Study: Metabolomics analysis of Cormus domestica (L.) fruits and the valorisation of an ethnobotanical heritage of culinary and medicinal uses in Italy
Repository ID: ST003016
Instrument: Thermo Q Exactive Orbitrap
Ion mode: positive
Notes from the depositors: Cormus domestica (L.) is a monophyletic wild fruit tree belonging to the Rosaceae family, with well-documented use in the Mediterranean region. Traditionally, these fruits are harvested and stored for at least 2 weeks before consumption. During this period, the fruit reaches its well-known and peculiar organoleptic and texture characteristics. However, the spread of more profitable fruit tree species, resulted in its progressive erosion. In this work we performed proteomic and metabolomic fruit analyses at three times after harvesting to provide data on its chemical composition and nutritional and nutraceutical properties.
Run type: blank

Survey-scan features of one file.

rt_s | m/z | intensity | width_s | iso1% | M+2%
694 | 444.404 | 8.6e5 | 2 | - | -
694 | 517.348 | 4.8e5 | 1 | - | -
694 | 839.636 | 4.7e5 | 2 | - | -
694 | 187.094 | 3.3e5 | 25 | - | -
694 | 819.666 | 3.2e5 | 1 | - | -
694 | 265.141 | 3.1e5 | 5 | - | -
694 | 125.096 | 3.0e5 | 6 | - | -
694 | 486.452 | 4.3e5 | 2 | - | -
694 | 104.070 | 3.5e5 | 4 | - | -
694 | 83.010 | 3.5e5 | 4 | - | -
694 | 128.070 | 3.1e5 | 8 | - | -
694 | 338.166 | 2.7e5 | 3 | - | -
694 | 141.958 | 1.0e6 | 8 | - | -
694 | 362.339 | 5.9e5 | 2 | - | -
694 | 479.259 | 3.9e5 | 2 | - | -
694 | 231.084 | 3.0e5 | 25 | - | -
694 | 249.109 | 2.6e5 | 6 | - | -
694 | 90.091 | 2.6e5 | 10 | - | -
695 | 162.991 | 9.4e5 | 2 | - | -
695 | 521.381 | 7.0e5 | 2 | - | -
695 | 271.151 | 3.4e5 | 16 | - | -
695 | 732.832 | 2.9e5 | 2 | - | -
695 | 168.919 | 2.8e5 | 12 | - | -
695 | 239.089 | 4.3e5 | 58 | - | -
695 | 237.074 | 2.8e5 | 10 | - | -
695 | 255.149 | 2.7e5 | 17 | - | -
695 | 116.982 | 7.2e5 | 12 | - | -
695 | 149.018 | 7.2e5 | 10 | - | -
695 | 212.935 | 2.5e5 | 5 | - | -
696 | 441.333 | 2.4e6 | 2 | 28 | -
696 | 97.028 | 2.7e5 | 3 | - | -
696 | 362.241 | 2.8e5 | 19 | - | -
696 | 388.355 | 2.5e5 | 1 | - | -
696 | 297.240 | 3.3e5 | 43 | - | -
696 | 133.040 | 3.3e5 | 17 | - | -
697 | 333.049 | 3.0e5 | 12 | - | -
697 | 368.388 | 1.6e6 | 2 | 26 | -
697 | 390.370 | 1.1e6 | 2 | - | -
697 | 285.131 | 2.8e5 | 6 | - | -
697 | 149.023 | 1.7e6 | 4 | - | -
697 | 216.999 | 3.1e5 | 8 | - | -
697 | 337.271 | 3.0e5 | 19 | - | -
697 | 372.881 | 3.0e5 | 14 | - | -
697 | 255.149 | 2.9e5 | 3 | - | -
697 | 306.932 | 2.7e5 | 3 | - | -
698 | 215.089 | 3.1e5 | 7 | - | -
698 | 108.926 | 2.6e5 | 3 | - | -
698 | 437.360 | 7.1e5 | 2 | - | -
698 | 152.008 | 3.4e5 | 7 | - | -
698 | 136.969 | 2.7e5 | 9 | - | -
698 | 104.107 | 3.1e5 | 27 | - | -
698 | 128.069 | 3.1e5 | 9 | - | -
698 | 218.920 | 2.9e5 | 12 | - | -
698 | 155.001 | 2.7e5 | 9 | - | -
699 | 116.972 | 2.9e5 | 10 | - | -
699 | 283.263 | 2.7e5 | 7 | - | -
699 | 296.220 | 2.6e5 | 6 | - | -
699 | 135.992 | 2.5e5 | 3 | - | -
699 | 287.133 | 3.6e5 | 31 | - | -
699 | 136.000 | 3.3e5 | 12 | - | -
699 | 97.028 | 2.6e5 | 3 | - | -
700 | 394.404 | 6.1e5 | 2 | - | -
700 | 416.386 | 6.0e5 | 2 | - | -
700 | 501.375 | 3.1e5 | 3 | - | -
700 | 517.371 | 2.8e5 | 5 | - | -
700 | 313.956 | 2.6e5 | 9 | - | -
700 | 381.297 | 3.7e5 | 24 | - | -
700 | 87.078 | 4.1e5 | 55 | - | -
700 | 379.245 | 3.3e5 | 28 | - | -
700 | 365.105 | 3.1e5 | 6 | - | -
700 | 125.107 | 2.9e5 | 10 | - | -
700 | 393.209 | 2.7e5 | 3 | - | -
700 | 141.091 | 2.8e5 | 6 | - | -
700 | 389.397 | 2.8e5 | 13 | - | -
701 | 184.977 | 3.1e5 | 16 | - | -
701 | 157.002 | 2.9e5 | 7 | - | -
701 | 196.014 | 2.8e5 | 3 | - | -
701 | 162.030 | 2.5e5 | 4 | - | -
701 | 265.141 | 3.2e5 | 5 | - | -
701 | 132.102 | 2.9e5 | 3 | - | -
701 | 305.264 | 2.6e5 | 3 | - | -
701 | 256.263 | 2.4e5 | 2 | - | -
702 | 241.104 | 3.6e5 | 54 | - | -
702 | 510.833 | 2.5e5 | 4 | - | -
702 | 517.370 | 3.1e5 | 4 | - | -
702 | 149.972 | 3.0e5 | 14 | - | -
702 | 219.026 | 3.0e5 | 12 | - | -
702 | 575.412 | 2.9e5 | 11 | - | -
702 | 72.081 | 2.7e5 | 4 | - | -
702 | 144.138 | 2.7e5 | 7 | - | -
702 | 476.906 | 2.5e5 | 4 | - | -
702 | 409.328 | 7.1e5 | 2 | - | -
703 | 288.989 | 2.6e5 | 3 | - | -
703 | 160.045 | 3.4e5 | 5 | - | -
703 | 481.253 | 2.9e5 | 3 | - | -
703 | 135.992 | 2.8e5 | 2 | - | -
703 | 469.328 | 1.6e6 | 3 | 34 | -
703 | 481.401 | 3.2e5 | 1 | - | -
703 | 138.066 | 3.0e5 | 12 | - | -
704 | 165.076 | 3.0e5 | 2 | - | -
704 | 306.894 | 3.3e5 | 57 | - | -
704 | 149.018 | 7.1e5 | 7 | - | -
705 | 615.139 | 1.5e6 | 2 | 47 | 35
705 | 162.991 | 1.0e6 | 9 | - | -
705 | 638.215 | 7.6e5 | 2 | 60 | -
705 | 654.210 | 5.4e5 | 2 | - | -
705 | 249.045 | 3.6e5 | 29 | - | -
705 | 645.542 | 3.6e5 | 4 | - | -
705 | 305.245 | 2.7e5 | 5 | - | -
705 | 101.003 | 2.9e5 | 11 | - | -
705 | 174.983 | 2.7e5 | 4 | - | -
705 | 127.073 | 2.5e5 | 6 | - | -
705 | 299.146 | 3.2e5 | 24 | - | -
706 | 141.958 | 9.4e5 | 8 | - | -
706 | 158.087 | 3.8e5 | 16 | - | -
706 | 430.243 | 3.1e5 | 2 | - | -
706 | 125.096 | 2.9e5 | 8 | - | -
706 | 179.067 | 2.8e5 | 3 | - | -
706 | 245.050 | 2.8e5 | 2 | - | -
706 | 155.107 | 2.7e5 | 2 | - | -
706 | 89.961 | 2.6e5 | 8 | - | -
706 | 262.916 | 3.2e5 | 27 | - | -
706 | 104.070 | 3.3e5 | 2 | - | -
706 | 376.855 | 3.2e5 | 36 | - | -
706 | 125.107 | 2.8e5 | 6 | - | -
706 | 132.102 | 2.4e5 | 7 | - | -
707 | 150.008 | 4.0e5 | 34 | - | -
707 | 128.070 | 3.4e5 | 3 | - | -
707 | 221.938 | 3.3e5 | 33 | - | -
707 | 83.010 | 3.3e5 | 8 | - | -
707 | 393.209 | 2.9e5 | 3 | - | -
707 | 157.002 | 2.7e5 | 2 | - | -
707 | 90.091 | 2.7e5 | 3 | - | -
707 | 631.574 | 1.3e6 | 2 | 47 | -
707 | 74.097 | 3.3e5 | 3 | - | -
707 | 179.104 | 2.8e5 | 4 | - | -
707 | 85.076 | 2.7e5 | 5 | - | -
707 | 362.241 | 2.6e5 | 10 | - | -
707 | 449.396 | 5.1e5 | 2 | - | -
707 | 315.178 | 3.6e5 | 50 | - | -
707 | 167.988 | 3.2e5 | 9 | - | -
708 | 659.522 | 7.9e5 | 7 | 45 | -
708 | 599.427 | 4.1e5 | 2 | - | -
708 | 691.548 | 7.8e5 | 4 | 43 | -
708 | 199.058 | 3.1e5 | 15 | - | -
708 | 510.833 | 3.0e5 | 4 | - | -
708 | 501.375 | 2.8e5 | 9 | - | -
708 | 123.050 | 2.5e5 | 2 | - | -
708 | 257.136 | 3.0e5 | 6 | - | -
708 | 365.105 | 2.7e5 | 3 | - | -
708 | 135.992 | 2.6e5 | 3 | - | -
709 | 317.115 | 4.9e5 | 44 | - | -
709 | 115.075 | 3.4e5 | 30 | - | -
709 | 144.138 | 2.5e5 | 3 | - | -
709 | 313.956 | 2.8e5 | 4 | - | -
710 | 149.023 | 1.7e6 | 5 | - | -
710 | 553.459 | 5.1e5 | 45 | - | -
710 | 631.490 | 3.9e5 | 3 | - | -
710 | 249.109 | 2.7e5 | 16 | - | -
710 | 130.965 | 2.4e5 | 3 | - | -
710 | 305.245 | 2.7e5 | 2 | - | -
710 | 265.141 | 2.6e5 | 9 | - | -
710 | 172.102 | 2.4e5 | 2 | - | -
711 | 141.958 | 9.1e5 | 3 | - | -
711 | 186.045 | 3.3e5 | 23 | - | -
711 | 273.167 | 5.6e5 | 153 | - | -
711 | 174.983 | 2.9e5 | 11 | - | -
711 | 575.412 | 2.6e5 | 5 | - | -
711 | 149.006 | 9.0e5 | 48 | - | -
711 | 135.003 | 4.5e5 | 115 | - | -
711 | 255.149 | 3.0e5 | 9 | - | -
711 | 430.243 | 2.8e5 | 8 | - | -
712 | 179.104 | 2.9e5 | 6 | - | -
712 | 223.049 | 2.8e5 | 3 | - | -
712 | 283.263 | 2.8e5 | 2 | - | -
712 | 101.003 | 2.7e5 | 3 | - | -
712 | 657.506 | 1.4e6 | 3 | 54 | -
712 | 337.198 | 3.2e5 | 10 | - | -
712 | 334.914 | 3.1e5 | 19 | - | -
712 | 149.007 | 1.0e6 | 48 | - | -
712 | 128.989 | 3.7e5 | 22 | - | -
712 | 271.151 | 3.1e5 | 13 | - | -
712 | 328.900 | 2.6e5 | 4 | - | -
712 | 149.020 | 2.6e5 | 3 | - | -
713 | 193.131 | 4.0e5 | 61 | - | -
713 | 131.001 | 3.9e5 | 57 | - | -
713 | 125.107 | 3.3e5 | 3 | - | -
713 | 238.884 | 3.1e5 | 4 | - | -
713 | 362.240 | 2.8e5 | 4 | - | -
713 | 141.958 | 9.0e5 | 2 | - | -
713 | 172.094 | 3.6e5 | 47 | - | -
713 | 227.088 | 2.8e5 | 8 | - | -
713 | 237.074 | 2.6e5 | 6 | - | -
713 | 476.906 | 2.9e5 | 9 | - | -
713 | 285.131 | 2.7e5 | 10 | - | -
714 | 205.056 | 4.7e5 | 57 | - | -
714 | 295.152 | 3.6e5 | 61 | - | -
714 | 372.881 | 2.8e5 | 3 | - | -
714 | 652.825 | 2.5e5 | 3 | - | -
714 | 94.065 | 2.5e5 | 4 | - | -
